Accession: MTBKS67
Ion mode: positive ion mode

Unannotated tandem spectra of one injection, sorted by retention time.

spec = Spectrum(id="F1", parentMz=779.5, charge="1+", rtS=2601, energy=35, mz=[311.6, 441.2, 490.8, 500.3, 501.5, 518.3, 519.6, 595.6], h=[4, 8, 7, 100, 9, 53, 18, 12])

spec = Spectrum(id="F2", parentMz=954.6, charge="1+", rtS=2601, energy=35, mz=[628.8, 828.2, 936.6], h=[16, 100, 69])

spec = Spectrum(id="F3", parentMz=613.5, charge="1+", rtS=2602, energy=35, mz=[309.3, 313.3, 333.3, 335.2, 337.3, 401.3, 423.3, 475.3, 489.3, 503.4, 515.3, 517.2, 521.5, 529.5, 539.4, 543.5, 577.5, 595.5], h=[6, 6, 7, 15, 12, 5, 5, 7, 11, 26, 6, 7, 51, 10, 29, 15, 10, 100])

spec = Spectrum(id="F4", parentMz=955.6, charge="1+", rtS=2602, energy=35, mz=[490.2, 593.4, 614.5, 644.8, 919.6, 937.8], h=[8, 49, 100, 33, 7, 18])

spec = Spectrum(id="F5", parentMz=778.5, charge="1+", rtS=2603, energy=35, mz=[288.4, 317.4, 441.5, 500.5, 518.3, 595.2], h=[6, 9, 12, 100, 57, 23])

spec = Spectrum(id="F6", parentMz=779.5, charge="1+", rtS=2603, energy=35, mz=[294.5, 441.3, 442.2, 444.3, 445.3, 500.3, 501.3, 518.2, 519.4, 595.5], h=[4, 16, 14, 3, 8, 100, 76, 80, 30, 2])

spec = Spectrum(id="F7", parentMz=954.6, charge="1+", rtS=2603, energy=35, mz=[353.5, 595.5, 681.5, 682.7], h=[14, 21, 28, 100])

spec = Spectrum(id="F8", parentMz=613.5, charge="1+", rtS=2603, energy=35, mz=[259.2, 299.5, 333.3, 335.3, 337.3, 475.5, 489.4, 501.3, 503.4, 517.5, 521.4, 529.3, 531.3, 539.4, 543.3, 557.5, 577.3, 595.5], h=[4, 5, 5, 11, 9, 6, 11, 4, 24, 5, 52, 7, 5, 26, 9, 6, 9, 100])

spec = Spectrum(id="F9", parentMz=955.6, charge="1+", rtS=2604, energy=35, mz=[310.6, 340.6, 366.4, 450.6, 510.3, 767.2, 817.0, 888.9, 937.4], h=[24, 100, 70, 38, 42, 78, 65, 46, 86])

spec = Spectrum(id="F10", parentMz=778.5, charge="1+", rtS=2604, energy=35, mz=[444.1, 500.4, 518.4, 595.4, 614.4, 727.6], h=[13, 100, 53, 12, 4, 3])

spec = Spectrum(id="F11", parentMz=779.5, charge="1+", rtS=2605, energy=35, mz=[500.3, 501.5, 518.2, 519.5], h=[100, 44, 46, 20])

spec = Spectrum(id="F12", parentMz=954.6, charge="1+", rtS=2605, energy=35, mz=[391.6, 443.2, 676.3, 912.9], h=[52, 27, 100, 73])
